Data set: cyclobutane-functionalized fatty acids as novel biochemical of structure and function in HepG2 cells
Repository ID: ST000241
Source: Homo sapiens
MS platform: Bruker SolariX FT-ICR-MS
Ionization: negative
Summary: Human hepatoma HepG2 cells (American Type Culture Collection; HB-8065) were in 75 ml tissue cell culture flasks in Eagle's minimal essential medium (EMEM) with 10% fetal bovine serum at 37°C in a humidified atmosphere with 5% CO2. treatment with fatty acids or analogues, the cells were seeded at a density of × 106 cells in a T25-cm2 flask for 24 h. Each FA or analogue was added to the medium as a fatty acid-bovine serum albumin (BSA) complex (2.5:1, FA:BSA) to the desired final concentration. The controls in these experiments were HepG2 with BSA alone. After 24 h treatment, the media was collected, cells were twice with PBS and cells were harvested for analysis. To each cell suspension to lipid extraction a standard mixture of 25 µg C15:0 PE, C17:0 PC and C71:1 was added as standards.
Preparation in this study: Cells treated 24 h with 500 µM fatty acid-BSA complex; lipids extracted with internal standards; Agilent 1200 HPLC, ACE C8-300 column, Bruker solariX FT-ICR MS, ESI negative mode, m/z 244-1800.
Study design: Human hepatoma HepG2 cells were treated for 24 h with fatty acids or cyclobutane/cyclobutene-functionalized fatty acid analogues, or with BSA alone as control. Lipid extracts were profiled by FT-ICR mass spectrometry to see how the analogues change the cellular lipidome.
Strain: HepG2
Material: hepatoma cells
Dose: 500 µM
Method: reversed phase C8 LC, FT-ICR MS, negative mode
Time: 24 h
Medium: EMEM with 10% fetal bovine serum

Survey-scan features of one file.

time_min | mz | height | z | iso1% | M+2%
40.34 | 742.521 | 9.1e4 | - | - | -
40.40 | 748.552 | 1.1e5 | - | - | -
40.41 | 883.603 | 9.8e4 | - | - | -
40.43 | 870.524 | 7.8e4 | - | - | -
40.44 | 854.568 | 8.9e4 | - | - | -
40.45 | 776.508 | 1.1e5 | - | - | -
40.45 | 981.100 | 1.1e5 | - | - | -
40.47 | 459.197 | 8.5e4 | - | - | -
40.51 | 807.575 | 1.1e5 | - | - | -
40.72 | 981.099 | 1.1e5 | - | - | -
40.74 | 742.523 | 8.6e4 | - | - | -
40.78 | 258.858 | 7.2e4 | - | - | -
40.80 | 858.657 | 9.2e4 | - | - | -
40.84 | 793.515 | 9.2e4 | - | - | -
40.93 | 776.545 | 8.8e4 | - | - | -
41.01 | 830.591 | 9.7e4 | - | - | -
41.07 | 899.557 | 1.0e5 | - | - | -
41.10 | 1371.874 | 1.1e5 | - | - | -
41.13 | 924.569 | 9.0e4 | - | - | -
41.20 | 830.550 | 1.4e5 | - | - | -
41.25 | 671.068 | 1.3e5 | - | - | -
41.25 | 858.594 | 9.9e4 | - | - | -
41.25 | 459.196 | 6.9e4 | - | - | -
41.26 | 981.099 | 1.4e5 | - | - | -
41.35 | 830.550 | 1.3e5 | - | - | -
41.37 | 774.511 | 7.8e4 | - | - | -
41.38 | 751.515 | 1.3e5 | - | - | -
41.47 | 847.559 | 1.1e5 | - | - | -
41.47 | 276.875 | 9.5e4 | - | - | -
41.49 | 807.575 | 9.0e4 | - | - | -
41.53 | 830.592 | 1.1e5 | - | - | -
41.56 | 258.858 | 5.8e4 | - | - | -
41.62 | 751.515 | 1.1e5 | - | - | -
41.68 | 1449.913 | 1.3e5 | - | - | -
41.71 | 898.554 | 1.3e5 | - | - | -
41.71 | 858.655 | 1.0e5 | - | - | -
41.72 | 981.098 | 9.3e4 | - | - | -
41.74 | 258.858 | 5.5e4 | - | - | -
41.78 | 882.598 | 1.1e5 | - | - | -
41.80 | 807.576 | 1.1e5 | - | - | -
41.89 | 854.569 | 1.2e5 | - | - | -
41.89 | 830.550 | 1.2e5 | - | - | -
41.90 | 459.196 | 8.4e4 | - | - | -
41.93 | 858.588 | 7.3e4 | - | - | -
41.95 | 1449.915 | 1.1e5 | - | - | -
41.95 | 742.522 | 9.3e4 | - | - | -
41.98 | 883.601 | 9.3e4 | - | - | -
41.98 | 776.508 | 8.5e4 | - | - | -
42.16 | 807.575 | 1.2e5 | - | - | -
42.16 | 858.597 | 1.1e5 | - | - | -
42.19 | 830.592 | 1.1e5 | - | - | -
42.22 | 859.603 | 1.0e5 | - | - | -
42.23 | 751.515 | 1.3e5 | - | - | -
42.23 | 258.858 | 4.7e4 | - | - | -
42.29 | 883.603 | 1.2e5 | - | - | -
42.32 | 830.550 | 1.2e5 | - | - | -
42.37 | 870.525 | 1.2e5 | - | - | -
42.43 | 804.545 | 1.1e5 | - | - | -
42.46 | 776.508 | 8.3e4 | - | - | -
42.49 | 793.516 | 1.0e5 | - | - | -
42.52 | 899.557 | 1.2e5 | - | - | -
42.52 | 858.601 | 1.1e5 | - | - | -
42.53 | 459.197 | 1.0e5 | - | - | -
42.61 | 742.522 | 7.0e4 | - | - | -
42.62 | 981.100 | 1.1e5 | - | - | -
42.65 | 870.524 | 1.1e5 | - | - | -
42.68 | 847.560 | 1.3e5 | - | - | -
42.70 | 794.552 | 8.9e4 | - | - | -
42.71 | 1399.895 | 1.2e5 | - | - | -
42.73 | 854.569 | 1.3e5 | - | - | -
42.74 | 766.522 | 9.3e4 | - | - | -
42.85 | 223.036 | 6.2e4 | - | - | -
42.88 | 774.512 | 6.3e4 | - | - | -
42.91 | 793.517 | 9.6e4 | - | - | -
42.94 | 671.068 | 1.3e5 | - | - | -
42.95 | 830.550 | 1.1e5 | - | - | -
42.98 | 882.599 | 1.3e5 | - | - | -
43.01 | 459.196 | 7.0e4 | - | - | -
43.03 | 858.656 | 1.2e5 | - | - | -
43.04 | 819.530 | 9.2e4 | - | - | -
43.06 | 833.576 | 7.4e4 | - | - | -
43.07 | 858.601 | 8.9e4 | - | - | -
43.27 | 751.515 | 1.2e5 | - | - | -
43.27 | 459.196 | 8.0e4 | - | - | -
43.30 | 793.515 | 9.4e4 | - | - | -
43.31 | 845.512 | 1.2e5 | - | - | -
43.33 | 847.560 | 1.3e5 | - | - | -
43.34 | 981.099 | 1.3e5 | - | - | -
43.34 | 804.545 | 1.1e5 | - | - | -
43.42 | 858.656 | 1.2e5 | - | - | -
43.49 | 882.599 | 1.1e5 | - | - | -
43.61 | 747.549 | 1.4e5 | - | - | -
43.66 | 981.100 | 1.1e5 | - | - | -
43.66 | 804.547 | 1.0e5 | - | - | -
43.70 | 459.196 | 1.1e5 | - | - | -
43.75 | 882.598 | 1.1e5 | - | - | -
43.80 | 870.524 | 8.8e4 | - | - | -
43.88 | 1372.880 | 1.2e5 | - | - | -
43.88 | 899.555 | 9.7e4 | - | - | -
43.88 | 258.858 | 6.6e4 | - | - | -
